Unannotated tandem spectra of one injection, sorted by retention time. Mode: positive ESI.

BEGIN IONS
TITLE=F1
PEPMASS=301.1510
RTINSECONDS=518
119.086 3
131.087 3
171.078 9
171.089 6
175.076 27
185.099 5
189.056 8
189.093 100
190.099 7
199.117 3
201.092 4
203.110 9
205.088 6
209.091 4
209.100 7
223.119 4
225.136 3
227.108 59
228.111 4
239.178 5
239.191 4
241.120 4
245.119 8
250.135 7
265.158 64
266.165 10
283.171 31
284.172 3
END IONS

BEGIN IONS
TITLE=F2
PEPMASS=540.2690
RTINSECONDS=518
540.290 100
END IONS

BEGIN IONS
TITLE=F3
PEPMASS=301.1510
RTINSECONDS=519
131.089 4
143.088 3
171.077 10
171.089 4
175.073 10
175.083 8
185.096 4
187.076 4
189.054 6
189.065 6
189.092 100
190.095 9
201.130 5
203.109 12
205.089 8
209.095 5
225.127 3
227.108 52
228.109 4
239.182 7
241.125 5
245.116 4
250.131 5
250.144 6
265.159 63
266.164 12
283.172 34
284.173 4
END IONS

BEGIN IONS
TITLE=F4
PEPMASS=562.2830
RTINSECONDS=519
562.303 100
END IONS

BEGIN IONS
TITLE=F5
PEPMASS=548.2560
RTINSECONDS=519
89.064 26
105.061 16
105.071 100
105.083 32
117.092 19
126.073 11
133.088 39
161.099 14
177.115 45
191.108 13
219.174 11
221.136 30
224.792 13
225.134 11
244.162 13
293.105 15
324.161 13
327.191 13
343.141 18
344.135 12
378.250 14
391.141 20
466.324 16
475.032 14
481.265 13
490.232 12
503.282 12
512.292 14
END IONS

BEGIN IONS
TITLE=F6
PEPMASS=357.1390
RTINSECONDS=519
80.055 43
110.081 71
159.019 81
163.079 31
173.096 45
173.125 45
185.134 38
195.136 45
203.786 47
212.892 62
225.152 59
269.252 31
275.135 35
275.206 33
287.192 31
300.271 36
317.210 100
350.205 31
END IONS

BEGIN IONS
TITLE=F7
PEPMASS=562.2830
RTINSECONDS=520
562.303 100
END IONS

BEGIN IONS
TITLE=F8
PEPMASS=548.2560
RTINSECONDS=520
87.046 15
89.061 100
105.071 98
105.078 57
121.063 41
124.081 22
133.086 81
133.098 17
134.092 15
146.092 21
165.088 14
175.098 18
177.118 23
209.122 16
221.143 15
225.129 36
251.134 14
269.151 32
290.203 14
319.129 35
321.121 17
335.272 16
395.806 18
406.738 15
409.470 15
424.926 15
482.243 24
496.187 18
END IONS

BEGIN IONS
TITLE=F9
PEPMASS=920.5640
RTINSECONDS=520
89.058 2
105.071 1
121.066 1
131.072 2
133.086 9
147.081 1
175.091 1
175.101 1
177.112 2
177.128 1
221.135 1
223.113 1
265.157 1
265.171 1
269.158 2
277.166 1
295.183 1
309.182 1
309.197 1
313.185 1
353.234 1
445.254 1
744.404 1
791.136 1
799.474 1
903.537 17
904.539 5
920.558 100
END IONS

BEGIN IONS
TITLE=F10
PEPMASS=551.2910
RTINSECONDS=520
105.067 47
105.072 100
106.073 43
121.067 22
133.086 66
136.092 31
144.075 62
144.085 19
177.116 59
214.141 41
226.115 58
234.118 45
248.142 66
269.156 25
303.155 20
305.166 24
309.171 37
331.175 28
335.210 19
349.196 33
351.194 24
380.393 21
480.387 32
483.200 23
516.983 37
533.247 19
539.298 32
551.288 61
END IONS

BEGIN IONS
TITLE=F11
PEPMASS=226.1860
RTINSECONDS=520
57.078 4
71.092 3
86.068 3
88.075 10
88.082 6
89.087 4
91.059 2
98.966 4
99.972 5
100.076 2
101.966 4
102.091 14
102.101 4
109.107 3
129.073 4
134.096 3
144.139 100
159.086 3
166.079 3
179.092 5
182.099 2
185.104 3
209.092 3
END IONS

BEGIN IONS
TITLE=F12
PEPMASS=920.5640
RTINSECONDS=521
89.064 1
121.068 1
131.077 1
131.087 1
133.088 8
147.081 1
175.097 2
177.113 3
219.124 1
221.137 1
265.165 1
269.153 3
309.195 1
310.199 1
313.184 1
353.224 1
397.252 2
401.237 1
490.301 1
533.310 1
591.376 1
903.533 11
904.523 4
904.553 5
920.559 100
END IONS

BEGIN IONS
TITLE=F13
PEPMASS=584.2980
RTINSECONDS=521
584.316 100
END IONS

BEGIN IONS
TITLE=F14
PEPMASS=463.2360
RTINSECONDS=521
103.056 21
105.071 100
105.080 14
106.079 20
119.086 13
121.066 12
143.094 9
147.083 33
166.095 24
173.076 11
191.112 13
204.102 11
232.123 11
261.131 15
289.184 15
295.175 9
303.153 10
313.189 10
317.215 9
329.170 10
337.118 12
343.198 11
417.081 10
420.238 9
422.214 13
423.163 11
423.197 15
451.240 10
END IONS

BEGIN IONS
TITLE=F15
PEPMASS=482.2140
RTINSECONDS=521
77.043 12
89.057 31
89.066 28
105.071 100
119.090 21
121.065 43
129.079 19
131.072 12
131.084 36
133.087 16
133.094 12
140.030 13
148.093 21
165.086 12
177.089 12
177.117 12
179.090 13
255.170 13
282.286 20
305.177 16
347.151 12
357.141 13
360.103 18
382.232 15
440.262 16
441.010 14
454.293 18
465.352 13
END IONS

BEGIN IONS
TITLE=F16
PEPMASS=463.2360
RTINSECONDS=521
79.060 8
88.053 7
89.055 8
105.073 100
121.062 9
133.085 6
147.082 13
201.141 13
207.067 8
210.122 18
211.120 6
232.120 19
239.024 6
247.160 8
269.145 6
273.143 7
288.069 13
300.167 14
327.090 6
334.182 8
381.184 9
393.223 11
401.299 11
403.201 6
418.336 8
436.272 7
440.241 6
445.290 8
END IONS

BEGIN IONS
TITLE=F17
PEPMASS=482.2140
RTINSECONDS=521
80.060 8
89.055 5
89.066 8
105.071 100
106.081 8
121.062 43
121.073 13
133.083 16
135.102 6
147.081 6
149.100 7
155.092 4
177.120 4
179.092 9
207.073 6
238.173 5
259.865 4
310.160 7
325.055 7
325.255 6
390.352 9
439.215 5
441.145 10
442.133 5
442.180 5
447.238 6
464.277 8
465.226 5
END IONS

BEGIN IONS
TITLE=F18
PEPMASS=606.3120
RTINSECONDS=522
606.329 100
END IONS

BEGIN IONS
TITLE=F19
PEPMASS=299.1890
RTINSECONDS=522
100.074 95
100.081 100
101.057 30
113.101 42
115.060 28
131.089 32
145.095 36
158.191 23
159.203 40
170.954 38
177.170 63
184.084 42
186.222 36
187.220 33
187.232 68
194.105 27
195.115 41
213.130 69
218.920 23
229.129 23
238.164 39
240.144 23
251.102 31
257.236 64
266.129 48
281.167 24
282.145 60
283.144 29
END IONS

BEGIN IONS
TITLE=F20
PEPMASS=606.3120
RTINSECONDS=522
606.329 100
606.402 1
END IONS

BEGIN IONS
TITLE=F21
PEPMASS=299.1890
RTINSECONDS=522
100.080 26
105.076 76
123.116 37
133.103 48
145.109 26
153.060 46
155.084 25
158.191 44
159.196 39
167.058 22
171.114 42
182.112 27
186.229 31
187.242 61
190.092 22
191.078 38
195.074 57
211.101 50
211.111 50
213.123 48
213.132 100
225.136 28
227.107 27
242.186 33
251.122 41
281.159 60
281.183 30
281.219 45
END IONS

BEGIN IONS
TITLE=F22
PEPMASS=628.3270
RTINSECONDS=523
628.342 100
END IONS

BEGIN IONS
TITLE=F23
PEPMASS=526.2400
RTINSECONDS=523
87.041 22
107.052 22
111.080 19
135.076 22
143.081 24
171.031 22
189.044 27
233.072 28
236.143 27
240.931 29
242.134 24
377.206 20
444.129 21
460.234 53
467.186 21
482.235 85
482.265 56
483.229 24
484.999 21
486.328 22
486.339 45
496.259 45
496.759 26
496.777 32
504.248 45
504.263 44
504.755 100
508.345 22
END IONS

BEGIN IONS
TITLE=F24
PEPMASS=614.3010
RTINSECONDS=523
88.051 29
105.068 100
105.072 42
115.077 72
123.083 34
131.050 28
131.081 30
133.084 35
133.090 47
135.127 28
155.100 49
175.124 25
225.129 44
225.141 21
233.174 34
267.185 21
297.729 22
323.692 29
337.206 39
343.133 23
414.272 23
461.230 47
510.350 24
550.280 21
573.223 22
584.824 37
585.203 26
592.296 32
END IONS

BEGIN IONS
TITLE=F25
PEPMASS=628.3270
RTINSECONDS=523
628.342 100
END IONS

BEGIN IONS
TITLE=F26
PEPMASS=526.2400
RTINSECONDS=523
89.060 52
89.067 44
105.075 57
124.078 39
133.087 49
147.088 31
155.105 36
208.060 37
213.077 32
233.076 49
269.148 38
303.186 42
319.117 32
363.059 38
365.759 33
374.803 33
415.291 46
461.220 35
464.247 61
467.296 39
482.235 36
485.267 44
492.189 52
495.271 31
504.247 67
504.747 100
509.282 33
514.225 40
END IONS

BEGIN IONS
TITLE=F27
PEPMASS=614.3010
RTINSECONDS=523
81.037 11
89.059 23
89.068 33
105.070 100
115.074 18
117.093 37
123.074 11
131.075 21
133.088 43
133.094 28
175.107 11
199.140 50
207.080 19
215.160 11
297.112 12
297.195 13
392.194 11
428.239 15
473.402 11
503.337 12
518.283 19
519.310 25
522.350 17
532.915 19
533.147 13
540.300 17
589.252 11
597.180 11
END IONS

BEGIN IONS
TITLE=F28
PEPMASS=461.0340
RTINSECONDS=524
120.056 2
214.099 3
235.073 6
235.087 2
236.081 9
237.084 3
237.094 5
249.086 11
249.101 4
263.095 2
333.146 12
333.160 9
334.157 100
335.160 10
335.183 3
END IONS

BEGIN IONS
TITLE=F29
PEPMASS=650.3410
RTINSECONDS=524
650.356 100
END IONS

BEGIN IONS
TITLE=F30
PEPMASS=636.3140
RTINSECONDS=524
89.058 79
104.110 37
105.071 55
105.078 57
117.099 42
133.084 54
141.073 38
146.094 34
155.102 33
166.092 43
177.113 47
177.121 62
209.113 34
221.121 42
255.083 36
355.207 37
358.227 75
393.202 58
417.225 36
426.280 40
443.856 34
474.321 36
482.740 54
484.787 50
563.310 33
596.414 49
614.311 100
614.333 78
END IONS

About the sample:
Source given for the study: cover crops
Preparation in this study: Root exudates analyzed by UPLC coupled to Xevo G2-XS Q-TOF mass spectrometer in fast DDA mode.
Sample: material: root exudate
Study: CoverCrop RootExudates LCMS/MS DDA
